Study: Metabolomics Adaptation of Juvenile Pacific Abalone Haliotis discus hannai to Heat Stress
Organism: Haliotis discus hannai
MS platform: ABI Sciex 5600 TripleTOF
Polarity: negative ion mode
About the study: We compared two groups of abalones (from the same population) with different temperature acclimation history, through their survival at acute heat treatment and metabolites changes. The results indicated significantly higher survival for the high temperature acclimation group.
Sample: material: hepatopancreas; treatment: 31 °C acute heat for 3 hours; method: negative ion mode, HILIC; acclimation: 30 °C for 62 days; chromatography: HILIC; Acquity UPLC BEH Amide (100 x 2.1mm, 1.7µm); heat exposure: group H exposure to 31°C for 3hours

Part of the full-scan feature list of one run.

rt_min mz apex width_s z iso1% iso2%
1.17 298.089 7.6e3 9 - - -
1.17 337.135 7.2e3 6 1 29 -
1.17 197.022 5.7e3 17 - - -
1.17 360.166 5.4e3 13 - - -
1.17 317.030 4.1e3 8 - - -
1.17 282.059 3.1e3 4 - - -
1.17 450.312 2.4e3 8 - - -
1.17 344.203 2.4e3 7 - - -
1.17 166.025 2.0e3 12 - - -
1.17 141.099 1.7e3 6 - - -
1.17 235.015 1.5e3 4 - - -
1.18 331.208 1.3e4 9 1 27 -
1.18 380.231 9.5e3 6 1 26 -
1.18 313.196 3.9e3 10 1 30 -
1.18 343.039 3.3e3 9 - - -
1.18 258.159 2.8e3 20 - - -
1.18 262.051 2.6e3 4 - - -
1.18 169.095 2.5e3 11 - - -
1.18 292.992 2.3e3 11 - - -
1.18 466.104 2.2e3 11 - - -
1.18 369.246 1.9e3 8 - - -
1.18 324.149 1.7e3 14 - - -
1.19 305.191 1.0e4 18 1 26 -
1.19 769.540 7.8e3 7 1 43 12
1.19 241.229 3.7e3 14 - - -
1.19 259.948 3.5e3 36 - - -
1.19 226.131 3.3e3 15 - - -
1.19 140.041 3.0e3 12 - - -
1.19 346.198 2.6e3 8 - - -
1.19 134.993 2.0e3 17 - - -
1.19 119.022 1.9e3 13 - - -
1.19 216.044 1.9e3 20 - - -
1.19 268.060 1.7e3 8 - - -
1.19 371.217 1.5e3 9 - - -
1.20 202.028 7.5e3 9 - - -
1.20 681.325 4.5e3 5 1 40 -
1.20 420.205 4.0e3 6 - - -
1.20 231.056 3.4e3 13 - - -
1.20 361.081 2.1e3 11 - - -
1.20 246.054 1.8e3 5 - - -
1.20 187.048 1.4e3 10 - - -
1.21 767.529 9.1e3 8 1 46 -
1.21 337.254 5.8e3 18 - - -
1.21 357.097 4.1e3 8 - - -
1.21 275.944 3.5e3 42 - - -
1.21 490.360 3.2e3 8 1 36 -
1.21 330.195 2.1e3 11 - - -
1.21 87.012 1.7e3 15 - - -
1.21 451.224 1.5e3 4 - - -
1.22 207.061 8.8e3 6 - - -
1.22 500.298 4.6e3 6 1 33 -
1.22 296.058 3.2e3 7 - - -
1.22 71.017 2.4e3 10 - - -
1.22 229.193 1.7e3 3 - - -
1.22 419.181 1.6e3 13 - - -
1.24 563.260 1.1e4 12 1 51 -
1.24 624.288 4.7e3 7 1 39 -
1.24 139.014 4.1e3 4 - - -
1.24 248.029 3.8e3 15 - - -
1.24 536.276 3.1e3 6 - - -
1.24 359.241 2.9e3 6 - - -
1.24 151.014 2.8e3 7 - - -
1.24 380.079 2.6e3 32 - - -
1.24 145.057 1.8e3 10 - - -
1.24 354.047 1.7e3 12 - - -
1.24 320.133 1.6e3 11 - - -
1.25 329.192 7.0e3 9 - - -
1.25 73.033 6.5e3 61 - - -
1.25 240.113 6.3e3 6 - - -
1.25 182.021 5.3e3 8 - - -
1.25 283.132 4.2e3 8 - - -
1.25 190.038 3.9e3 7 - - -
1.25 304.073 3.4e3 22 - - -
1.25 332.135 3.0e3 4 - - -
1.25 345.189 2.6e3 8 - - -
1.25 272.084 2.6e3 7 - - -
1.25 125.934 2.0e3 42 - - -
1.25 426.098 1.5e3 8 - - -
1.26 287.180 9.3e3 18 - - -
1.26 207.963 2.1e3 8 - - -
1.26 177.005 1.6e3 7 - - -
1.27 137.993 4.1e3 7 - - -
1.28 316.975 1.4e4 6 1 10 93
1.28 264.981 1.3e4 43 - - -
1.28 150.001 7.5e3 53 - - -
1.28 297.036 7.3e3 9 - - -
1.28 271.241 6.4e3 11 1 15 -
1.28 309.222 6.2e3 23 1 27 -
1.28 176.022 6.1e3 7 - - -
1.28 250.157 4.0e3 79 - - -
1.28 289.064 3.2e3 21 - - -
1.28 285.197 3.2e3 7 - - -
1.28 340.220 2.9e3 43 - - -
1.28 440.233 2.5e3 30 - - -
1.28 395.080 2.4e3 8 - - -
1.28 275.217 2.2e3 10 - - -
1.28 261.149 2.1e3 17 - - -
1.28 330.188 2.0e3 7 - - -
1.28 266.047 1.8e3 6 - - -
1.28 407.337 1.7e3 18 - - -
1.28 164.051 1.5e3 11 - - -
1.28 338.287 1.5e3 12 - - -
1.30 126.910 1.2e4 19 - - -
1.30 221.093 4.3e3 10 - - -
1.30 288.172 4.0e3 16 - - -
1.30 451.219 3.6e3 9 - - -
1.30 444.192 3.0e3 18 - - -
1.30 490.358 2.5e3 4 - - -
1.30 389.004 1.9e3 7 - - -
1.30 743.527 1.7e3 8 - - -
1.30 225.019 1.6e3 9 - - -
1.30 219.023 1.5e3 4 - - -
1.30 197.128 1.4e3 17 - - -
1.31 451.224 3.5e3 8 - - -
1.31 137.034 2.8e3 22 - - -
1.32 511.316 2.6e3 5 - - -
1.32 571.343 2.1e3 5 - - -
1.33 183.015 6.7e3 5 - - -
1.33 243.208 3.1e3 13 - - -
1.33 327.306 2.3e3 6 - - -
1.33 185.012 2.1e3 6 - - -
1.33 135.051 2.1e3 8 - - -
1.33 300.053 2.1e3 9 - - -
1.33 111.014 2.1e3 5 - - -
1.33 452.226 2.0e3 6 - - -
1.33 85.033 1.9e3 8 - - -
1.33 246.971 1.6e3 11 - - -
1.33 86.003 1.4e3 37 - - -
1.34 325.201 1.6e4 62 1 23 -
1.34 191.022 1.5e4 8 - - -
1.34 339.216 1.1e4 59 - - -
1.34 297.168 7.1e3 82 - - -
1.34 144.052 5.5e3 64 - - -
1.34 548.269 5.3e3 13 - - -
1.34 588.255 4.3e3 7 - - -
1.34 171.147 4.3e3 11 - - -
1.34 171.005 4.0e3 6 - - -
1.34 250.051 3.9e3 11 - - -
1.34 262.088 3.8e3 7 - - -
1.34 253.042 3.5e3 19 - - -
1.34 319.149 3.2e3 7 - - -
1.34 308.212 3.1e3 11 - - -
1.34 220.158 3.0e3 38 - - -
1.34 286.965 2.5e3 15 - - -
1.34 372.166 2.1e3 17 - - -
1.34 75.012 1.9e3 10 - - -
1.34 193.097 1.8e3 11 - - -
1.34 422.222 1.7e3 9 - - -
1.34 445.192 1.6e3 13 - - -
1.35 157.131 8.4e3 75 - - -
1.35 153.099 7.7e3 13 1 10 -
1.35 223.039 4.5e3 78 - - -
1.35 241.230 3.5e3 19 - - -
1.35 146.032 2.1e3 65 - - -
1.35 369.249 1.7e3 6 - - -
1.35 400.163 1.6e3 19 - - -
1.35 167.002 1.6e3 17 - - -
1.36 272.073 1.3e4 14 - - -
1.38 277.017 2.2e3 15 - - -
1.38 114.940 2.0e3 46 - - -
1.38 285.220 1.9e3 6 - - -
1.38 223.145 1.5e3 17 - - -
1.39 115.082 1.5e4 6 1 8 -
1.39 346.970 6.0e3 18 1 17 -
1.39 158.068 5.6e3 41 - - -
1.39 344.972 5.4e3 19 - - -
1.39 212.114 2.7e3 6 - - -
1.39 175.082 2.4e3 4 - - -
1.40 83.017 1.2e4 13 - - -
1.40 283.169 8.4e3 11 - - -
1.40 240.147 8.1e3 11 - - -
1.40 254.996 3.5e3 53 - - -
1.40 381.283 3.1e3 9 - - -
1.40 142.988 3.0e3 41 - - -
1.40 241.014 2.8e3 28 - - -
1.40 165.048 2.5e3 22 - - -
1.40 122.607 2.3e3 54 - - -
1.40 488.333 2.1e3 18 - - -
1.40 403.047 2.1e3 4 - - -
1.40 434.279 2.0e3 7 - - -
1.40 565.275 1.9e3 6 - - -
1.40 270.194 1.6e3 15 - - -
1.41 268.954 8.7e3 20 - - -
1.41 152.009 4.5e3 47 - - -
1.41 87.049 3.9e3 12 - - -
1.41 117.934 3.7e3 69 - - -
1.41 185.127 3.1e3 9 - - -
1.41 601.239 2.3e3 18 - - -
1.41 396.205 2.2e3 8 - - -
1.41 296.075 2.1e3 15 - - -
1.41 318.165 2.0e3 13 - - -
1.42 81.957 1.2e4 64 - - -
1.42 273.069 5.2e3 16 - - -
1.42 113.948 4.4e3 50 - - -
1.42 251.046 4.2e3 5 - - -
1.42 219.055 3.9e3 6 - - -
1.42 279.043 3.5e3 10 - - -
1.42 228.008 3.3e3 16 - - -
1.42 557.245 3.1e3 8 1 37 -
1.42 497.276 2.2e3 33 - - -
1.42 187.106 1.8e3 7 - - -
1.42 156.110 1.8e3 18 - - -
1.44 571.247 2.7e3 7 1 52 48
1.44 647.298 2.6e3 4 - - -
1.44 1121.521 1.6e3 8 1 79 48
1.45 257.951 9.3e3 64 - - -
1.45 220.040 9.2e3 10 - - -
1.45 203.023 4.1e3 16 - - -
1.45 607.228 4.0e3 17 1 48 -
1.45 334.006 2.4e3 6 - - -
1.45 509.225 2.2e3 17 - - -
1.45 290.085 1.9e3 28 - - -
1.45 107.981 1.8e3 40 - - -
1.46 238.087 1.5e4 12 - - -
1.46 245.041 1.2e4 4 - - -
1.46 99.930 9.5e3 68 - - -
1.46 239.008 3.9e3 13 - - -
1.46 326.204 3.6e3 37 - - -
1.46 1171.499 3.2e3 13 1 78 45
1.46 347.207 2.8e3 10 - - -
1.46 449.292 2.2e3 8 - - -
1.46 489.328 2.1e3 20 - - -
1.46 298.169 2.1e3 9 - - -
1.46 189.007 1.7e3 26 - - -
1.46 128.013 1.7e3 13 - - -
1.46 388.163 1.6e3 20 - - -
1.46 350.002 1.5e3 6 - - -
1.47 262.052 7.1e3 11 - - -
1.47 302.153 3.7e3 7 - - -
1.47 133.008 3.0e3 6 - - -
1.47 116.055 2.7e3 7 - - -
1.47 118.924 2.3e3 13 - - -
1.47 241.033 2.3e3 4 - - -
1.47 66.013 1.5e3 46 - - -
1.48 379.267 1.3e4 6 - - -
1.48 258.057 7.9e3 10 - - -
1.48 157.022 4.9e3 9 - - -
1.48 270.025 4.8e3 11 - - -
1.48 472.312 2.1e3 8 - - -
1.48 210.017 2.1e3 11 - - -
1.48 490.324 1.6e3 11 - - -
1.48 110.687 1.5e3 6 - - -
1.49 204.044 1.6e4 10 - - -
1.49 349.042 7.8e3 6 - - -
1.49 300.141 5.6e3 9 1 20 -
1.49 297.040 3.8e3 6 - - -
1.49 141.996 3.0e3 13 - - -
1.49 222.018 2.2e3 14 - - -
1.49 390.214 1.9e3 11 - - -
1.49 261.032 1.7e3 9 - - -
1.49 395.194 1.5e3 8 - - -
1.51 645.317 9.5e3 4 1 35 -
1.51 316.171 7.5e3 7 1 20 -
1.51 327.059 5.2e3 6 1 20 -
1.51 310.090 5.1e3 15 - - -
1.51 274.155 2.9e3 11 - - -
1.51 667.300 2.4e3 6 1 48 -
1.52 569.262 1.3e4 6 1 35 41
1.52 1119.536 3.7e3 7 1 89 48
1.52 615.386 2.7e3 9 - - -
1.52 287.017 2.0e3 6 - - -
1.52 119.055 1.8e3 6 - - -
1.52 291.078 1.7e3 7 - - -
1.53 308.999 9.4e3 9 - - -
1.53 212.016 6.9e3 9 - - -
1.53 245.072 6.9e3 20 - - -
1.53 380.230 5.6e3 9 - - -
1.53 1089.555 4.9e3 5 1 86 -
1.53 276.068 4.7e3 10 - - -
1.53 719.301 4.7e3 5 1 45 -
1.53 280.046 4.0e3 9 - - -
1.53 460.259 3.4e3 25 - - -
1.53 315.269 3.1e3 8 - - -
1.53 618.265 3.0e3 5 - - -
1.53 215.176 2.8e3 8 - - -
1.53 352.125 2.5e3 8 - - -
1.53 175.026 2.3e3 4 - - -
1.53 403.050 2.3e3 11 - - -
1.53 220.473 1.9e3 4 - - -
1.53 423.272 1.9e3 7 - - -
1.53 233.034 1.8e3 14 - - -
1.53 178.026 1.8e3 15 - - -
1.53 346.149 1.7e3 15 - - -
1.53 550.281 1.6e3 11 - - -
1.53 643.254 1.6e3 11 1 45 -
1.53 681.333 1.5e3 7 - - -
1.54 194.058 1.5e4 12 - - -
1.54 532.273 1.1e4 6 - - -
1.54 555.265 1.1e4 6 1 45 -
1.54 218.972 6.7e3 6 - - -
1.54 202.028 5.3e3 9 - - -
1.54 547.263 4.6e3 12 - - -
1.54 679.253 3.0e3 6 1 43 -
1.54 711.346 3.0e3 5 1 58 -
1.54 176.066 2.8e3 6 - - -
1.54 247.051 2.7e3 11 - - -
1.54 681.326 2.2e3 4 1 57 -
1.54 596.284 2.0e3 25 - - -
1.54 445.106 1.9e3 7 - - -
1.54 278.058 1.8e3 6 - - -
1.54 377.191 1.6e3 7 - - -
1.55 357.119 9.9e3 7 1 25 -
1.55 209.105 5.5e3 6 - - -
1.55 711.338 3.0e3 7 1 58 -
1.55 275.943 2.2e3 12 - - -
1.55 474.263 1.5e3 6 - - -
1.57 629.274 4.8e3 6 1 60 -
1.57 264.104 3.6e3 14 - - -
1.57 565.273 2.6e3 27 - - -
1.57 243.209 2.5e3 11 - - -
1.57 332.133 1.8e3 6 - - -
1.57 511.375 1.6e3 14 - - -
1.57 288.104 1.5e3 12 - - -
1.58 528.300 4.4e3 8 1 46 -
1.58 275.085 2.3e3 12 - - -
1.58 283.072 1.8e3 6 - - -
1.58 215.013 1.7e3 44 - - -
1.58 210.996 1.6e3 10 - - -
1.59 471.335 3.8e3 26 1 37 -
1.59 199.179 3.4e3 19 - - -
1.59 244.142 3.0e3 9 - - -
1.59 207.964 2.5e3 23 - - -
1.59 360.062 1.8e3 12 - - -
1.60 531.268 1.1e4 9 - - -
1.60 374.146 4.5e3 14 - - -
1.60 394.189 3.0e3 12 - - -
1.60 175.080 2.4e3 4 - - -
1.61 366.214 1.2e4 8 1 20 -
1.61 271.220 6.7e3 4 1 16 -
1.61 237.125 5.0e3 4 - - -
1.61 140.016 2.6e3 15 - - -
1.61 318.072 1.7e3 11 - - -
1.63 171.111 9.2e3 21 1 11 -
1.63 609.245 4.0e3 8 - - -
1.63 369.200 2.3e3 4 - - -
1.63 286.965 2.3e3 22 - - -
1.63 317.224 1.9e3 13 - - -
1.63 542.316 1.9e3 7 - - -
1.64 293.191 1.1e4 63 - - -
1.64 563.259 1.0e4 5 1 37 -
1.64 239.140 6.9e3 18 - - -
1.64 231.019 6.4e3 19 - - -
1.64 526.282 5.2e3 7 1 32 -
1.64 356.121 5.1e3 8 - - -
1.64 112.960 3.7e3 39 - - -
1.64 609.240 3.6e3 6 - - -
1.64 604.264 3.3e3 4 1 31 -
1.64 228.008 2.9e3 13 - - -
1.64 115.045 2.9e3 28 - - -
1.64 332.075 2.5e3 10 - - -
1.64 341.101 2.1e3 9 - - -
1.64 185.163 1.6e3 16 - - -
1.64 257.189 1.5e3 4 - - -
1.65 296.097 1.4e4 8 - - -
1.65 121.997 4.8e3 22 - - -
1.65 250.033 4.1e3 8 - - -
1.65 458.245 3.1e3 32 - - -
1.65 380.270 2.9e3 5 - - -
1.65 550.476 2.5e3 9 - - -
1.65 144.964 2.3e3 14 - - -
1.65 256.041 2.2e3 19 - - -
1.65 294.044 1.6e3 16 - - -
1.65 287.103 1.5e3 4 - - -
1.66 227.115 9.0e3 4 - - -
1.66 483.297 7.9e3 6 1 36 -
1.66 391.156 7.7e3 12 1 28 -
1.66 422.221 4.6e3 6 1 33 -
1.66 451.222 1.8e3 11 - - -
1.66 515.350 1.8e3 7 - - -
1.68 301.119 1.2e4 6 - - -
1.68 219.020 6.9e3 6 - - -
1.68 163.048 6.4e3 17 - - -
1.68 307.121 3.9e3 4 - - -
1.68 395.134 3.3e3 6 - - -
1.68 263.078 2.9e3 4 - - -
1.68 1174.517 2.5e3 7 - - -
1.68 126.045 2.3e3 5 - - -
1.68 365.085 2.0e3 6 - - -
1.68 1176.498 1.9e3 5 1 90 -
1.68 189.006 1.8e3 25 - - -
1.68 63.995 1.8e3 7 - - -
1.68 540.301 1.6e3 8 - - -
1.68 283.045 1.5e3 4 - - -
1.69 272.037 1.4e4 11 - - -
1.69 260.047 4.5e3 7 - - -
1.69 162.030 4.4e3 12 - - -
1.69 443.261 3.2e3 4 - - -
1.69 573.312 2.0e3 3 - - -
1.69 276.105 1.9e3 16 - - -
1.69 439.269 1.8e3 5 - - -
1.69 223.145 1.8e3 5 - - -
1.69 298.172 1.6e3 10 - - -
1.70 326.087 1.0e4 11 - - -
1.70 238.050 6.8e3 9 - - -
1.70 491.304 6.0e3 6 - - -
1.70 226.130 5.6e3 4 - - -
1.70 387.079 5.5e3 11 - - -
1.70 347.204 4.5e3 37 1 29 -
1.70 246.068 4.3e3 3 - - -
1.70 166.059 3.9e3 9 - - -
